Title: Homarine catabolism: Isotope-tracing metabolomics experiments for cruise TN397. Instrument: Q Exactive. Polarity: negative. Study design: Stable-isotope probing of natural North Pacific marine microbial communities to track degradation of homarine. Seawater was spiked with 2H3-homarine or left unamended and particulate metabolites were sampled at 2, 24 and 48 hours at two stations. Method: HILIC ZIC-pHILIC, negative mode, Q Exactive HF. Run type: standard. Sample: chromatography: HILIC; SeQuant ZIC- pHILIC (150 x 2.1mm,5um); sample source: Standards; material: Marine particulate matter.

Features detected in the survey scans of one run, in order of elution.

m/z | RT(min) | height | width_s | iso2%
107.0368 | 22.08 | 8.2e4 | 10 | -
241.0843 | 22.08 | 3.9e4 | 7 | -
227.0575 | 22.08 | 3.6e4 | 9 | -
206.0678 | 22.08 | 3.4e4 | 18 | -
115.0291 | 22.09 | 9.3e4 | 64 | -
102.0186 | 22.09 | 5.2e4 | 28 | -
164.0651 | 22.09 | 4.4e4 | 7 | -
84.0273 | 22.11 | 1.2e5 | 59 | -
191.0933 | 22.11 | 6.4e4 | 75 | -
139.0140 | 22.11 | 4.4e4 | 6 | -
203.0570 | 22.11 | 4.1e4 | 16 | -
103.0291 | 22.11 | 3.9e4 | 11 | -
178.0729 | 22.11 | 3.6e4 | 7 | -
126.0186 | 22.12 | 5.0e4 | 19 | -
213.0881 | 22.12 | 4.4e4 | 9 | -
80.9157 | 22.14 | 1.1e5 | 29 | -
104.0243 | 22.20 | 1.5e5 | 72 | -
176.0823 | 22.20 | 8.3e4 | 5 | -
183.0671 | 22.20 | 7.5e4 | 66 | -
78.9178 | 22.20 | 7.0e4 | 76 | -
149.0541 | 22.20 | 6.9e4 | 62 | -
225.0892 | 22.20 | 4.5e4 | 13 | -
111.0553 | 22.22 | 4.1e5 | 190 | -
98.0349 | 22.22 | 1.7e5 | 35 | -
134.0714 | 22.22 | 1.4e5 | 41 | -
190.0729 | 22.22 | 1.3e5 | 57 | -
201.0779 | 22.22 | 1.0e5 | 47 | -
94.0400 | 22.22 | 1.0e5 | 4 | -
99.0553 | 22.22 | 7.6e4 | 74 | -
93.0447 | 22.22 | 7.5e4 | 39 | -
168.0408 | 22.22 | 6.6e4 | 68 | -
109.0033 | 22.22 | 6.2e4 | 23 | -
99.0077 | 22.22 | 6.1e4 | 64 | -
220.0838 | 22.22 | 5.4e4 | 33 | -
84.0443 | 22.22 | 5.3e4 | 33 | -
226.0734 | 22.22 | 4.1e4 | 16 | -
153.0661 | 22.22 | 3.7e4 | 13 | -
119.0604 | 22.23 | 9.5e4 | 34 | -
185.0462 | 22.23 | 4.7e4 | 22 | -
188.9540 | 22.26 | 3.8e4 | 20 | -
207.9529 | 22.26 | 3.6e4 | 7 | -
136.0143 | 22.28 | 4.4e4 | 30 | -
144.0194 | 22.28 | 3.7e4 | 7 | -
121.0590 | 22.29 | 5.5e4 | 18 | -
80.0243 | 22.29 | 5.4e4 | 33 | -
182.0565 | 22.31 | 6.9e4 | 19 | -
256.9466 | 22.31 | 3.8e4 | 6 | -
187.0732 | 22.31 | 3.2e4 | 11 | -
61.0359 | 22.34 | 1.1e5 | 43 | -
88.0393 | 22.34 | 5.2e4 | 31 | -
218.0680 | 22.34 | 3.5e4 | 10 | -
112.9982 | 22.35 | 1.4e5 | 351 | -
176.0459 | 22.35 | 8.8e4 | 45 | -
156.0407 | 22.35 | 5.7e4 | 29 | -
126.0187 | 22.35 | 5.5e4 | 22 | -
114.0550 | 22.35 | 5.2e4 | 23 | -
176.0654 | 22.35 | 4.8e4 | 8 | -
232.0840 | 22.35 | 4.5e4 | 14 | -
160.0702 | 22.35 | 4.0e4 | 7 | -
106.0162 | 22.35 | 3.1e4 | 6 | -
61.0174 | 22.37 | 4.4e5 | 6 | -
214.0811 | 22.37 | 1.0e5 | 7 | -
213.0884 | 22.37 | 4.8e4 | 7 | -
168.0771 | 22.37 | 4.6e4 | 12 | -
205.1595 | 22.37 | 4.1e4 | 13 | -
119.0434 | 22.37 | 3.8e4 | 8 | -
199.0621 | 22.39 | 5.6e4 | 45 | -
68.0243 | 22.39 | 5.3e4 | 46 | -
152.0820 | 22.39 | 3.6e4 | 10 | -
124.0587 | 22.40 | 3.9e4 | 8 | -
116.0788 | 22.40 | 3.2e4 | 12 | -
107.0433 | 22.42 | 3.8e5 | 93 | -
138.0664 | 22.42 | 2.4e5 | 82 | -
135.0554 | 22.42 | 1.7e5 | 39 | -
108.0557 | 22.42 | 1.4e5 | 68 | -
61.0026 | 22.42 | 1.3e5 | 11 | -
126.0299 | 22.42 | 1.1e5 | 48 | -
95.0604 | 22.42 | 8.0e4 | 20 | -
164.9388 | 22.42 | 5.8e4 | 74 | -
160.0509 | 22.43 | 2.0e5 | 72 | -
202.0731 | 22.43 | 1.6e5 | 54 | -
115.0139 | 22.43 | 8.5e4 | 47 | -
165.0775 | 22.43 | 8.4e4 | 23 | -
200.0937 | 22.43 | 6.4e4 | 31 | -
219.0886 | 22.43 | 6.2e4 | 31 | -
178.0728 | 22.43 | 6.2e4 | 11 | -
141.0661 | 22.43 | 5.8e4 | 79 | -
115.0027 | 22.43 | 4.7e4 | 10 | -
61.0174 | 22.45 | 4.5e5 | 7 | -
157.0512 | 22.45 | 3.1e5 | 72 | -
96.0444 | 22.45 | 6.2e4 | 39 | -
192.0774 | 22.45 | 4.8e4 | 13 | -
221.0679 | 22.45 | 4.5e4 | 8 | -
124.0143 | 22.45 | 4.3e4 | 7 | -
121.0033 | 22.45 | 4.1e4 | 7 | -
211.9123 | 22.45 | 3.8e4 | 9 | -
164.0651 | 22.46 | 5.5e4 | 41 | -
108.0386 | 22.48 | 1.1e5 | 54 | -
139.0616 | 22.48 | 3.9e4 | 20 | -
230.1048 | 22.48 | 3.9e4 | 6 | -
